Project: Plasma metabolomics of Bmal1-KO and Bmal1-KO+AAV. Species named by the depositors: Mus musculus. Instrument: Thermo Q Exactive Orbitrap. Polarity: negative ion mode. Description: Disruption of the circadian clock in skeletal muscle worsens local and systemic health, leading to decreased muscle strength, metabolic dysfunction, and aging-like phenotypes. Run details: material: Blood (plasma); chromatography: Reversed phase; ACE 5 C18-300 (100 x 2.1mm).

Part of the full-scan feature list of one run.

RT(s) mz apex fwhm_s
44 582.554 1.5e5 2
44 574.609 1.3e5 2
44 808.398 1.3e5 1
44 532.627 1.3e5 2
44 602.566 7.9e5 2
44 604.564 5.9e5 2
44 472.673 5.1e5 2
44 574.565 5.0e5 4
44 466.681 4.1e5 2
44 274.792 3.7e5 4
44 826.366 3.5e5 2
44 828.366 3.2e5 3
44 840.343 3.1e5 3
44 446.667 3.1e5 4
44 84.990 2.9e5 2
44 660.524 2.8e5 2
44 598.529 2.4e5 3
44 522.598 2.3e5 3
44 474.669 1.9e5 2
44 836.400 1.9e5 2
44 598.572 1.6e5 3
44 582.596 1.6e5 2
44 762.459 1.4e5 2
44 130.889 1.2e5 1
44 768.406 1.1e5 1
44 744.487 1.1e5 2
44 410.720 7.8e5 3
44 576.562 7.1e5 4
44 412.717 6.2e5 3
44 600.569 5.3e5 2
44 504.622 4.9e5 2
44 424.697 4.5e5 2
44 528.633 4.4e5 3
44 542.611 4.3e5 3
44 526.635 4.2e5 3
44 356.756 3.9e5 2
44 580.557 3.9e5 3
44 666.468 3.8e5 3
44 546.605 3.7e5 3
44 852.376 3.3e5 2
44 530.630 3.3e5 2
44 414.714 3.2e5 3
44 498.631 2.8e5 2
44 870.347 2.7e5 2
44 430.642 2.7e5 3
44 678.496 2.6e5 2
44 490.643 2.5e5 2
44 588.542 2.5e5 2
44 564.579 2.4e5 2
44 556.634 2.3e5 2
44 524.638 2.0e5 2
44 540.614 2.0e5 2
44 830.364 1.9e5 3
44 672.550 1.8e5 2
44 556.589 1.7e5 2
44 702.507 1.7e5 2
44 736.456 1.7e5 2
44 572.568 1.6e5 3
44 860.401 1.4e5 2
44 332.750 1.1e5 2
44 640.508 1.0e5 1
44 426.694 8.6e5 3
44 356.710 8.1e5 4
44 618.541 8.1e5 2
44 502.625 8.1e5 2
44 490.598 7.6e5 3
44 500.628 7.3e5 2
44 590.540 7.2e5 4
44 230.810 7.0e5 4
44 374.681 6.9e5 3
44 606.514 6.9e5 3
44 362.701 6.8e5 4
44 366.738 6.6e5 2
44 488.647 6.3e5 2
44 376.678 6.2e5 3
44 596.531 5.8e5 3
44 558.586 4.3e5 2
44 290.766 4.3e5 4
44 408.723 4.2e5 3
44 652.490 4.1e5 3
44 562.581 3.9e5 3
44 860.314 3.7e5 3
44 430.688 3.7e5 3
44 630.568 3.3e5 2
44 622.488 3.1e5 2
44 638.511 2.9e5 2
44 868.349 2.9e5 2
44 708.451 2.9e5 3
44 876.287 2.8e5 3
44 676.499 2.7e5 2
44 694.471 2.6e5 2
44 886.318 2.6e5 2
44 646.545 2.5e5 2
44 440.673 2.5e5 3
44 614.503 2.4e5 2
44 684.440 2.2e5 3
44 712.445 2.1e5 3
44 686.530 1.9e5 2
44 654.487 1.9e5 2
44 744.396 1.8e5 2
44 752.429 1.8e5 2
44 506.619 1.8e5 2
44 900.297 1.8e5 1
44 882.316 1.8e5 1
44 392.652 1.8e5 1
44 894.348 1.7e5 2
44 902.292 1.6e5 2
44 614.546 1.6e5 2
44 658.525 1.4e5 2
44 664.474 1.4e5 3
44 632.566 1.3e5 2
45 370.733 8.3e5 2
45 620.539 6.3e5 2
45 442.671 6.3e5 3
45 612.506 6.0e5 3
45 444.668 5.7e5 3
45 544.608 5.6e5 3
45 560.584 5.3e5 3
45 384.712 5.1e5 2
45 508.569 4.3e5 2
45 506.572 3.4e5 3
45 650.492 3.4e5 3
45 606.562 3.4e5 2
45 622.535 3.3e5 2
45 246.784 3.2e5 2
45 258.764 3.2e5 2
45 496.589 3.1e5 3
45 692.474 2.7e5 2
45 488.602 2.7e5 2
45 642.548 2.5e5 2
45 734.458 2.3e5 2
45 548.602 1.9e5 2
45 514.609 1.8e5 3
45 648.494 1.7e5 2
45 866.349 1.6e5 2
45 690.475 1.5e5 1
45 880.287 1.4e5 2
45 750.431 1.4e5 2
45 332.696 1.3e5 1
45 766.407 1.2e5 1
45 428.691 8.1e5 2
45 494.592 5.8e5 3
45 624.486 5.8e5 3
45 634.516 5.7e5 2
45 616.544 5.4e5 2
45 636.514 4.7e5 2
45 628.570 4.6e5 3
45 482.656 4.5e5 2
45 644.546 3.7e5 2
45 320.717 3.7e5 2
45 632.518 3.6e5 2
45 628.481 3.6e5 3
45 378.675 3.4e5 2
45 372.730 3.4e5 2
45 510.566 3.2e5 2
45 306.740 3.1e5 2
45 372.684 2.9e5 3
45 884.320 2.7e5 2
45 640.460 2.6e5 2
45 382.715 2.6e5 2
45 256.767 2.6e5 2
45 114.894 2.2e5 3
45 448.613 1.8e5 2
45 704.501 1.7e5 2
45 892.263 1.6e5 2
45 512.563 1.6e5 1
45 630.478 1.5e5 2
45 608.600 1.4e5 2
45 644.455 1.3e5 2
45 894.260 1.3e5 1
45 760.461 1.3e5 2
45 452.608 1.2e5 2
45 624.575 1.1e5 2
45 582.502 1.1e5 2
45 238.842 8.7e5 3
45 250.821 7.9e5 2
45 252.819 7.6e5 3
45 314.725 6.5e5 4
45 378.764 6.2e5 3
45 436.723 5.7e5 3
45 626.483 5.4e5 3
45 510.656 5.0e5 2
45 512.654 4.5e5 3
45 626.572 4.2e5 2
45 570.613 4.1e5 3
45 376.767 3.9e5 3
45 172.022 3.8e5 2
45 434.726 3.6e5 3
45 254.816 3.4e5 2
45 161.994 3.3e5 2
45 498.675 2.9e5 3
45 642.459 2.9e5 2
45 450.704 2.8e5 3
45 260.761 2.6e5 2
45 662.522 2.6e5 2
45 514.652 2.2e5 3
45 508.659 2.1e5 2
45 390.655 1.9e5 2
45 540.660 1.8e5 2
45 878.372 1.8e5 2
